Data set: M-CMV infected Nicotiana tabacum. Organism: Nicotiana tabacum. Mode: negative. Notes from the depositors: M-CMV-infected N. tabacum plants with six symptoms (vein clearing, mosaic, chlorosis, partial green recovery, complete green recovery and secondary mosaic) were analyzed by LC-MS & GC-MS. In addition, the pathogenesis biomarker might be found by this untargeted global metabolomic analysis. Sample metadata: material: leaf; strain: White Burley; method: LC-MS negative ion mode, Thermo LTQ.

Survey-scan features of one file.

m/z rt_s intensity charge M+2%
316.4 227 1.1e3 - -
405.2 227 1.0e3 - -
601.1 227 7.0e2 - -
424.2 227 4.5e3 1 -
426.3 227 1.4e3 - -
587.4 227 1.3e3 1 -
282.5 227 1.2e3 - -
291.2 227 1.1e3 - -
293.1 227 9.3e2 - -
461.3 228 2.8e3 1 -
387.2 228 2.4e3 - -
576.6 228 1.2e3 - -
428.4 228 8.8e2 - -
437.2 228 8.4e2 - -
338.6 228 7.7e2 - -
676.9 228 7.1e2 - -
289.3 228 4.4e3 - -
983.0 228 3.2e3 1 -
444.3 228 1.9e3 - -
533.3 228 1.5e3 1 -
696.4 228 1.5e3 1 -
529.4 228 8.3e2 - -
367.2 228 8.3e2 - -
275.0 228 7.3e2 - -
313.2 229 1.8e3 - -
453.3 229 1.7e3 - -
698.5 229 1.2e3 1 -
315.3 229 8.0e2 - -
452.1 229 7.1e2 - -
819.4 229 5.3e3 1 -
160.2 229 1.8e3 - -
212.2 229 1.5e3 - -
413.4 229 1.3e3 - -
307.2 229 1.1e3 - -
345.1 229 8.7e2 - -
363.2 229 7.7e2 - -
523.2 229 7.6e2 - -
319.4 230 1.6e3 - -
377.1 230 1.2e3 - -
870.6 230 9.2e2 - -
435.4 230 7.8e2 - -
895.8 230 7.4e2 - -
898.8 230 7.1e2 - -
652.2 230 6.7e2 - -
417.1 230 3.0e3 - -
254.6 230 2.0e3 - -
439.1 230 1.9e3 - -
873.2 230 1.9e3 - -
441.2 230 1.5e3 - -
856.8 230 1.3e3 - -
632.4 230 9.5e2 - -
561.4 230 9.4e2 - -
379.2 230 7.1e2 - -
415.1 230 6.9e2 - -
339.2 231 2.9e3 - -
661.5 231 1.1e3 - -
865.7 231 8.7e2 - -
106.3 231 2.9e3 - -
209.1 231 1.7e3 - -
424.2 231 1.5e3 - -
423.1 231 1.1e3 - -
414.5 231 7.9e2 - -
357.2 232 4.8e3 1 -
412.6 232 1.4e3 - -
474.8 232 1.3e3 - -
527.4 232 1.1e3 1 -
793.5 232 9.6e2 1 -
432.2 232 8.4e2 - -
581.5 232 8.3e2 - -
636.7 232 8.3e2 - -
434.4 232 7.9e2 - -
739.6 232 7.9e2 - -
426.6 232 6.8e2 - -
453.0 232 2.0e3 - -
391.2 232 1.9e3 1 -
701.5 232 1.6e3 - -
350.6 232 1.4e3 - -
440.3 232 9.0e2 - -
406.8 232 6.9e2 - -
301.2 233 5.0e3 - -
334.5 233 1.3e3 - -
429.3 233 1.3e3 - -
638.1 233 9.1e2 - -
705.6 233 7.7e2 - -
285.2 233 1.9e3 1 -
236.9 233 1.9e3 - -
822.4 233 1.4e3 - -
894.6 233 8.5e2 - -
957.1 233 7.8e2 - -
558.5 233 7.3e2 - -
489.4 234 7.9e2 - -
437.2 234 6.9e2 - -
146.0 234 5.5e3 - -
449.2 234 3.5e3 1 -
586.9 234 2.7e3 1 -
542.4 234 1.3e3 - -
543.0 234 1.2e3 - -
827.5 234 8.2e2 - -
543.9 234 8.1e2 - -
537.7 234 7.6e2 - -
485.3 234 7.6e2 - -
659.2 235 2.1e3 1 -
272.5 235 1.6e3 - -
231.0 235 1.1e3 - -
585.0 235 7.3e2 - -
656.7 235 7.0e2 - -
111.1 235 2.4e3 - -
445.3 235 1.9e3 1 -
467.4 235 1.8e3 - -
223.0 235 1.6e3 - -
244.9 235 1.3e3 - -
334.9 235 1.2e3 - -
317.5 235 9.6e2 - -
374.2 235 7.2e2 - -
306.9 235 7.1e2 - -
733.2 236 4.5e3 1 -
277.2 236 2.4e3 - -
967.5 236 9.0e2 1 -
366.5 236 6.9e2 - -
732.4 236 6.9e2 - -
837.2 236 2.1e3 - -
279.2 236 1.7e3 - -
278.2 236 1.1e3 - -
280.5 236 9.9e2 - -
552.2 236 8.1e2 - -
448.5 236 7.5e2 - -
226.1 236 7.5e2 - -
216.2 236 7.5e2 - -
326.4 236 7.5e2 - -
340.3 237 1.6e3 - -
470.4 237 1.1e3 - -
364.5 237 1.1e3 - -
471.2 237 9.0e2 - -
382.2 237 8.1e2 - -
661.5 237 7.1e2 - -
803.3 237 5.1e3 1 -
424.9 237 4.0e3 1 -
201.1 237 2.8e3 - -
413.3 237 2.3e3 1 -
249.1 237 2.0e3 - -
463.2 237 1.4e3 - -
469.0 237 1.4e3 - -
236.2 237 8.8e2 - -
534.9 237 7.6e2 - -
304.6 237 7.1e2 - -
301.1 238 2.2e3 - -
468.4 238 1.3e3 - -
387.1 238 9.1e2 - -
393.3 238 8.7e2 - -
517.3 238 3.6e3 1 23
98.1 238 2.6e3 - -
859.5 238 2.0e3 - -
835.4 238 1.5e3 - -
515.0 238 1.5e3 - -
272.9 238 1.2e3 - -
579.3 238 1.1e3 - -
282.4 238 1.1e3 - -
578.4 238 9.6e2 - -
602.7 238 8.2e2 - -
268.1 238 6.8e2 - -
361.2 238 6.8e2 - -
385.1 238 6.8e2 - -
300.3 239 1.3e3 - -
440.5 239 7.5e2 - -
369.1 239 2.9e3 1 -
536.3 239 1.4e3 1 -
614.8 239 8.1e2 - -
857.3 239 7.6e2 - -
999.5 239 6.9e2 - -
995.9 239 6.9e2 - -
841.3 240 2.5e3 1 -
289.1 240 2.3e3 - -
409.2 240 1.4e3 - -
863.2 240 1.1e3 - -
595.2 240 1.1e3 - -
410.2 240 9.0e2 - -
984.7 240 6.9e2 - -
805.4 240 1.7e3 - -
489.4 240 1.6e3 1 -
236.6 240 1.5e3 - -
849.4 240 1.5e3 - -
556.7 240 7.1e2 - -
265.1 241 4.2e3 - -
535.4 241 9.8e2 - -
279.4 241 8.3e2 - -
389.2 241 1.2e3 - -
312.2 241 1.1e3 - -
634.5 241 9.9e2 - -
622.4 241 7.9e2 - -
310.1 242 3.0e3 - -
291.3 242 1.9e3 - -
373.2 242 1.5e3 - -
311.2 242 1.1e3 - -
543.2 242 1.0e3 - -
415.3 242 9.5e2 - -
619.4 242 8.4e2 - -
477.4 242 8.0e2 - -
309.1 242 6.9e2 - -
277.2 242 1.8e3 - -
451.3 242 1.3e3 - -
